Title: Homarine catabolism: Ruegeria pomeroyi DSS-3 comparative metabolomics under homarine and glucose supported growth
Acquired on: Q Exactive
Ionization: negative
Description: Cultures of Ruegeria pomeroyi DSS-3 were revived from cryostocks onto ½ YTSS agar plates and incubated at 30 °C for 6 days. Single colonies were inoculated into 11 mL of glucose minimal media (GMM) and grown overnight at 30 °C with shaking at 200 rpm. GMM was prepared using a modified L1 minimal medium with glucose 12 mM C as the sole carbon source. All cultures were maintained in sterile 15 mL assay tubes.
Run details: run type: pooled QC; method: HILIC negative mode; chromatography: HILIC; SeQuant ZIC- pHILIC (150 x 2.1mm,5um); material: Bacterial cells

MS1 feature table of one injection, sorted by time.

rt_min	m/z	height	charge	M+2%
22.07	138.0298	1.5e5	-	-
22.07	201.0776	1.3e5	-	-
22.07	200.0572	8.0e4	-	-
22.07	159.0303	5.8e4	-	-
22.07	79.0289	5.7e4	-	-
22.07	174.0776	5.6e4	-	-
22.07	172.0507	5.4e4	-	-
22.07	246.0995	4.5e4	-	-
22.07	218.0679	4.3e4	-	-
22.07	147.0554	4.0e4	-	-
22.07	61.0085	3.9e4	-	-
22.07	119.0351	3.9e4	-	-
22.07	93.0446	3.8e4	-	-
22.07	211.0733	3.8e4	-	-
22.07	234.0993	3.7e4	-	-
22.12	133.0590	1.2e5	-	-
22.12	230.1044	5.1e4	-	-
22.12	141.0659	5.0e4	-	-
22.12	168.0770	4.6e4	-	-
22.12	156.0405	4.6e4	-	-
22.12	135.0384	4.6e4	-	-
22.14	107.0367	5.1e4	-	-
22.15	199.1698	6.1e4	-	-
22.17	123.0382	5.0e4	-	-
22.19	86.0235	3.5e5	-	-
22.19	61.0166	1.8e5	-	-
22.19	241.0841	5.7e4	-	-
22.19	190.0616	5.5e4	-	-
22.19	126.0185	5.1e4	-	-
22.19	99.0551	4.7e4	-	-
22.19	95.0602	4.7e4	-	-
22.19	137.0539	4.6e4	-	-
22.19	167.0566	4.4e4	-	-
22.20	162.0300	5.0e4	-	-
22.20	196.0622	4.6e4	-	-
22.25	214.0803	1.3e5	-	-
22.25	98.9478	8.5e4	-	-
22.27	232.9243	5.5e4	-	-
22.28	406.9020	4.6e4	-	-
22.28	156.9956	4.5e4	-	-
22.28	154.9588	4.2e4	-	-
22.32	61.0168	2.2e5	-	-
22.33	154.9464	1.6e5	-	-
22.35	61.0258	5.4e4	-	-
22.36	61.0262	4.4e4	-	-
22.38	173.9566	5.8e4	-	-
22.38	112.0028	4.3e4	-	-
22.40	218.0679	3.8e4	-	-
22.41	86.0235	3.3e5	-	-
22.41	96.9836	5.4e4	-	-
22.41	243.0998	4.2e4	-	-
22.43	217.0726	6.0e4	-	-
22.43	135.0383	4.4e4	-	-
22.44	167.0565	4.3e4	-	-
22.46	200.0936	6.8e4	-	-
22.46	238.8886	4.9e4	-	-
22.46	153.0661	4.8e4	-	-
22.46	93.0445	4.8e4	-	-
22.46	164.0651	4.7e4	-	-
22.46	96.0191	4.0e4	-	-
22.46	124.0141	3.9e4	-	-
22.48	96.9762	1.8e5	-	-
22.48	174.9539	4.4e4	-	-
22.51	158.9078	4.4e4	-	-
22.54	172.0507	5.7e4	-	-
22.61	122.0712	4.8e4	-	-
22.61	194.9392	4.6e4	-	-
22.61	125.0709	4.4e4	-	-
22.61	151.0696	4.2e4	-	-
22.61	84.0442	3.9e4	-	-
22.64	243.0999	5.1e4	-	-
22.64	143.0353	4.5e4	-	-
22.65	149.0458	2.0e5	-	-
22.65	228.9315	8.0e4	-	-
22.65	80.0105	5.3e4	-	-
22.65	96.0442	4.2e4	-	-
22.67	94.9918	3.9e5	-	-
22.69	199.1697	4.1e4	-	-
22.70	183.0669	5.5e4	-	-
22.70	157.0112	5.1e4	-	-
22.74	188.9387	6.2e4	-	-
22.74	83.0318	4.5e4	-	-
22.75	61.0166	1.9e5	-	-
22.77	230.1043	4.8e4	-	-
22.77	194.0566	3.9e4	-	-
22.78	61.0367	4.5e4	-	-
22.78	178.0726	3.9e4	-	-
22.80	94.0285	1.7e5	-	-
22.80	131.0432	4.0e4	-	-
22.80	169.0510	3.8e4	-	-
22.82	164.0568	4.3e4	-	-
22.83	226.9023	5.7e4	-	-
22.83	82.0479	4.2e4	-	-
22.83	243.0996	3.7e4	-	-
22.85	163.0504	6.5e4	-	-
22.85	84.9894	6.0e4	-	-
22.85	204.9125	4.6e4	-	-
22.85	61.0046	4.5e4	-	-
22.85	84.0442	4.5e4	-	-
22.85	242.1045	4.4e4	-	-
